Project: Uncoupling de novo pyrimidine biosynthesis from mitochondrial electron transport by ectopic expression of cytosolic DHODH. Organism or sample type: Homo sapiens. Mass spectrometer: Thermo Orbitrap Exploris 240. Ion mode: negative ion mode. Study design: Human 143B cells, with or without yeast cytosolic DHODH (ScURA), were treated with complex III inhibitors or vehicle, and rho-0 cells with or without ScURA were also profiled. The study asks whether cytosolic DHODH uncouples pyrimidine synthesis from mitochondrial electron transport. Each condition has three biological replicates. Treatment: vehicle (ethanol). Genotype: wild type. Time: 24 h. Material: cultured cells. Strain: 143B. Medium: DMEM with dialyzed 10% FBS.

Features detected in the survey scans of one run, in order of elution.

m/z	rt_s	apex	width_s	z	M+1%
112.999	495	1.1e5	7	-	-
100.040	496	2.0e5	45	-	-
131.071	496	1.6e5	17	-	-
283.192	496	1.3e5	13	-	-
61.000	497	6.0e5	6	-	-
60.986	497	5.3e5	9	-	-
255.224	497	3.0e5	38	-	-
60.996	498	8.3e5	8	-	-
61.000	499	6.3e5	7	-	-
60.996	499	6.0e5	7	-	-
352.996	500	3.6e5	9	-	-
134.047	501	4.3e5	10	-	-
103.004	501	2.7e5	9	-	-
205.960	501	1.0e6	14	-	-
635.033	501	4.0e5	12	-	-
474.146	501	3.0e5	9	-	-
427.025	501	2.5e5	6	-	-
168.990	501	2.4e5	14	-	-
87.045	501	1.9e5	10	-	-
207.956	502	4.3e5	15	-	-
805.093	502	3.1e5	9	-	-
320.987	502	3.0e5	9	-	-
628.056	503	2.2e6	20	1	21
67.454	503	1.3e6	11	-	-
254.221	503	1.9e5	9	-	-
151.520	504	5.6e5	15	-	-
795.031	504	5.2e5	7	-	-
171.006	504	2.2e5	8	-	-
634.034	505	7.9e5	12	2	49
606.041	507	1.5e6	20	-	-
705.999	507	7.0e5	12	-	-
684.051	507	4.8e5	18	-	-
606.024	508	3.2e5	8	-	-
494.047	508	2.9e5	9	-	-
184.961	508	2.4e5	39	-	-
63.809	508	1.7e5	28	-	-
179.056	508	1.6e5	10	-	-
88.040	509	3.4e5	21	-	-
67.454	510	1.9e6	9	-	-
151.520	510	7.6e5	9	-	-
282.039	510	2.0e5	7	-	-
151.770	510	1.7e5	6	-	-
67.565	511	2.4e5	13	-	-
613.140	512	8.0e5	11	-	-
91.022	512	7.6e5	70	-	-
129.019	512	2.7e5	22	-	-
726.033	513	7.1e5	7	-	-
128.997	513	2.7e5	32	-	-
268.916	513	2.3e5	7	-	-
704.051	514	2.0e6	7	1	21
113.024	514	1.7e5	6	-	-
117.019	514	1.9e6	21	-	-
202.072	514	1.5e6	22	-	-
147.030	514	1.3e6	13	-	-
196.895	514	1.2e6	6	-	-
802.028	514	7.1e5	6	-	-
73.030	514	6.9e5	28	-	-
145.014	514	6.7e5	14	-	-
338.988	514	2.7e5	5	-	-
266.968	515	1.7e6	6	-	-
168.991	515	1.5e6	6	-	-
364.944	515	6.6e5	4	-	-
523.999	515	5.1e5	8	-	-
199.134	515	3.1e5	10	-	-
824.010	515	2.9e5	7	-	-
398.025	516	3.8e5	7	-	-
197.895	516	3.5e5	7	-	-
96.960	516	3.1e5	15	-	-
60.999	517	4.5e5	14	-	-
60.982	517	2.8e5	10	-	-
610.800	518	9.6e5	8	-	-
213.150	518	3.0e5	11	-	-
513.822	520	3.1e5	7	-	-
171.066	520	2.2e5	11	-	-
101.061	522	1.6e6	83	-	-
60.009	523	3.8e5	13	-	-
334.880	524	1.0e6	22	-	-
229.012	524	3.8e5	10	-	-
254.913	525	8.7e5	23	-	-
236.903	526	3.9e5	9	-	-
194.952	527	1.2e6	6	-	-
134.943	527	7.6e5	9	-	-
281.249	527	6.2e5	15	-	-
333.059	528	4.2e5	11	-	-
194.940	529	1.7e6	8	-	-
174.947	529	6.6e5	22	-	-
880.784	531	8.1e5	15	-	-
179.056	532	1.0e6	8	-	-
96.973	532	9.1e5	12	-	-
97.974	532	7.8e5	9	-	-
292.934	532	6.4e5	8	-	-
96.983	532	4.2e5	17	-	-
194.935	532	4.2e5	8	-	-
134.943	533	2.1e6	11	-	-
742.333	533	1.4e6	7	-	-
80.963	533	6.3e5	13	-	-
782.808	534	2.4e6	8	-	-
314.905	534	1.3e6	39	-	-
87.009	534	6.5e5	26	-	-
285.271	534	3.5e5	10	-	-
